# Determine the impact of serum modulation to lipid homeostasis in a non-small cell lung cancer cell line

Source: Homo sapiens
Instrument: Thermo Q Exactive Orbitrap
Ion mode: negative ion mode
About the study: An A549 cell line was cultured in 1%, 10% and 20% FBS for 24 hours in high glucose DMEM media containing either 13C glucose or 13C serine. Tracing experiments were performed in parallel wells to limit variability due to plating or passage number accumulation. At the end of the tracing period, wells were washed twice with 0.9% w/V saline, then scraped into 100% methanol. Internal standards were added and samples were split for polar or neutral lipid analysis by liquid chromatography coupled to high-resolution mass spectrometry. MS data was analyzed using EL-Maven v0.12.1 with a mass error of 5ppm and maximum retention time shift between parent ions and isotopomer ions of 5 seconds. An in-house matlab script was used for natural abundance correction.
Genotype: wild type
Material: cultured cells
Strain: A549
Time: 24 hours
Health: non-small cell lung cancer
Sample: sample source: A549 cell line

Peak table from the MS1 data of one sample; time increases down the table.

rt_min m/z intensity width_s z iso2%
18.08 843.533 1.3e5 7 - -
18.08 863.586 1.2e5 8 - -
18.08 1190.292 8.9e4 4 - -
18.08 845.574 7.9e4 3 - -
18.08 1121.281 6.4e4 8 - -
18.09 806.554 1.2e5 7 - -
18.09 825.611 9.2e4 13 - -
18.10 827.619 1.0e5 14 1 -
18.10 844.571 8.9e4 5 - -
18.10 925.597 8.8e4 13 - -
18.11 862.603 2.2e5 16 - -
18.11 878.561 1.9e5 8 - -
18.12 884.572 2.1e5 11 1 -
18.12 815.586 5.8e4 4 - -
18.13 829.624 1.3e5 17 - -
18.13 831.631 8.6e4 13 - -
18.13 944.168 5.6e4 6 - -
18.14 890.583 1.4e5 7 1 -
18.14 823.605 1.0e5 11 - -
18.14 879.565 9.9e4 8 - -
18.15 843.593 2.3e5 8 1 -
18.15 753.572 9.4e4 2 - -
18.15 869.610 9.0e4 11 - -
18.16 792.553 1.0e5 11 - -
18.16 746.548 1.0e5 5 - -
18.16 748.556 6.1e4 4 - -
18.17 773.559 2.3e5 6 - -
18.17 866.599 1.4e5 10 - -
18.17 822.488 1.4e5 6 - -
18.17 904.577 1.1e5 6 1 -
18.17 1038.218 1.1e5 6 - -
18.17 836.532 9.1e4 3 - -
18.17 744.582 8.8e4 6 - -
18.18 774.563 2.6e5 6 - -
18.18 776.569 2.5e5 6 - -
18.18 772.556 2.2e5 6 - -
18.18 737.528 2.0e5 7 1 -
18.18 739.564 1.4e5 5 1 -
18.18 879.152 1.3e5 16 - -
18.18 781.587 1.0e5 4 - -
18.18 892.590 8.9e4 5 - -
18.18 755.143 8.3e4 6 - -
18.18 889.584 7.7e4 6 - -
18.18 746.588 7.5e4 7 - -
18.18 910.190 7.4e4 5 - -
18.19 1075.212 1.3e5 9 - -
18.19 1139.225 1.3e5 24 - -
18.19 900.506 1.1e5 5 - -
18.19 819.156 1.0e5 14 - -
18.19 1102.233 9.7e4 16 - -
18.19 743.577 9.2e4 5 - -
18.19 747.591 8.0e4 6 - -
18.20 1011.198 1.2e5 18 - -
18.20 397.369 1.0e5 34 - -
18.20 920.289 9.9e4 8 - -
18.20 1166.244 9.3e4 8 - -
18.20 815.138 9.1e4 12 - -
18.20 974.204 9.1e4 6 - -
18.21 846.176 8.5e4 4 - -
18.21 1008.182 7.5e4 7 - -
18.22 592.577 1.5e5 9 - -
18.22 883.171 1.3e5 8 - -
18.22 742.575 8.1e4 5 - -
18.22 796.516 6.8e4 3 - -
18.23 863.629 1.5e5 12 - -
18.23 740.491 1.4e5 8 - -
18.23 656.163 9.8e4 7 - -
18.23 687.552 8.5e4 3 - -
18.23 680.528 8.4e4 4 - -
18.23 815.170 7.5e4 16 - -
18.23 783.147 7.2e4 13 - -
18.24 621.585 2.0e5 8 1 -
18.24 865.636 1.9e5 10 - -
18.24 900.319 1.5e5 12 - -
18.24 313.079 1.5e5 88 - -
18.24 766.584 1.1e5 3 - -
18.24 682.536 1.0e5 6 - -
18.24 679.525 8.7e4 3 - -
18.24 570.139 7.4e4 8 - -
18.25 785.513 2.2e5 7 - -
18.25 806.478 1.5e5 5 - -
18.25 861.621 1.5e5 24 - -
18.25 872.266 1.2e5 5 - -
18.25 681.531 1.2e5 6 - -
18.25 845.181 1.1e5 104 - -
18.25 685.545 1.1e5 5 - -
18.25 820.517 1.0e5 5 - -
18.25 225.025 6.2e4 5 - -
18.26 783.489 1.8e5 8 1 -
18.26 861.505 1.3e5 6 - -
18.26 683.537 1.3e5 6 1 -
18.26 864.632 1.3e5 8 - -
18.26 868.647 1.0e5 10 - -
18.26 822.445 1.0e5 5 - -
18.26 507.121 8.0e4 10 - -
18.26 804.203 7.2e4 5 - -
18.26 678.521 7.1e4 3 - -
18.26 809.487 6.5e4 2 - -
18.27 581.142 1.5e5 84 1 -
18.27 805.556 1.5e5 6 - -
